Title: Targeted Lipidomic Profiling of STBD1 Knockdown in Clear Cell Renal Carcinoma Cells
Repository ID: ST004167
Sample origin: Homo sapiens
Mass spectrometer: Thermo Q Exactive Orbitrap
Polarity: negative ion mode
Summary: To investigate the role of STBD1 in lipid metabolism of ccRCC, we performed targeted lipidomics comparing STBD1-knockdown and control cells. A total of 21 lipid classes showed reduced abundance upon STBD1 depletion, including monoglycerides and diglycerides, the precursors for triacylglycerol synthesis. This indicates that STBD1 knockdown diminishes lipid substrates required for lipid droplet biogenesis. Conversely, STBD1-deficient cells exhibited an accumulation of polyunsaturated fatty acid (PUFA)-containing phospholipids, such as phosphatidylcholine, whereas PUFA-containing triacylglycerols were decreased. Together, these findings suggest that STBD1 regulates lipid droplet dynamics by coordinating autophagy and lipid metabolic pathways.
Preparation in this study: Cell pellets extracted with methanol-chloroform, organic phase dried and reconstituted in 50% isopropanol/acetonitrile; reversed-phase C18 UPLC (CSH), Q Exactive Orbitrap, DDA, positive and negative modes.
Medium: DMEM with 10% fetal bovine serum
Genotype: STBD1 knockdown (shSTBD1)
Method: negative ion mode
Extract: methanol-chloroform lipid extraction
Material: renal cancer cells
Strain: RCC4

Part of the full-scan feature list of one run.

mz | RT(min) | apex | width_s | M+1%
972.7635 | 15.44 | 2.7e4 | 18 | -
1373.9491 | 15.47 | 9.7e4 | 10 | 65
1489.9344 | 15.47 | 4.7e4 | 10 | 95
1395.9317 | 15.47 | 4.0e4 | 10 | 73
1557.9277 | 15.47 | 2.1e4 | 15 | 136
1421.9464 | 15.49 | 1.4e5 | 10 | 77
1583.9366 | 15.49 | 5.1e4 | 11 | 67
1651.9272 | 15.49 | 2.8e4 | 11 | 109
946.7474 | 15.49 | 2.5e4 | 20 | -
279.8567 | 15.49 | 2.2e4 | 135 | -
325.8625 | 15.49 | 2.2e4 | 113 | -
1573.9070 | 15.49 | 1.8e4 | 11 | 155
1479.9045 | 15.49 | 1.7e4 | 10 | 103
1565.9636 | 15.49 | 1.6e4 | 56 | -
1547.8954 | 15.49 | 1.5e4 | 11 | 73
340.9406 | 15.49 | 1.5e4 | 64 | -
1515.9490 | 15.52 | 8.3e4 | 10 | 77
1064.8710 | 15.52 | 4.9e4 | 8 | 54
1505.9201 | 15.52 | 3.3e4 | 8 | 94
1054.8413 | 15.52 | 3.0e4 | 8 | 98
973.7663 | 15.52 | 2.0e4 | 16 | -
1465.9692 | 15.52 | 1.5e4 | 68 | -
328.1687 | 15.55 | 2.5e4 | 13 | -
1677.9410 | 15.55 | 2.4e4 | 11 | 94
203.9406 | 15.55 | 2.1e4 | 18 | -
1076.8459 | 15.55 | 1.6e4 | 11 | -
429.8601 | 15.55 | 1.5e4 | 97 | -
1010.8156 | 15.57 | 4.9e4 | 7 | -
1531.9381 | 15.57 | 3.7e4 | 10 | 114
1090.8864 | 15.57 | 3.3e4 | 8 | 104
1080.8577 | 15.57 | 2.3e4 | 8 | 67
1102.8625 | 15.57 | 2.2e4 | 13 | 84
1599.9212 | 15.57 | 2.0e4 | 10 | 104
362.8754 | 15.57 | 1.5e4 | 26 | -
1541.9641 | 15.60 | 9.7e4 | 10 | 74
1609.9516 | 15.60 | 4.1e4 | 11 | 79
1479.0152 | 15.63 | 1.3e5 | 10 | -
647.4664 | 15.63 | 6.0e4 | 267 | -
1499.9939 | 15.63 | 4.2e4 | 13 | 110
1387.9633 | 15.63 | 3.4e4 | 8 | 98
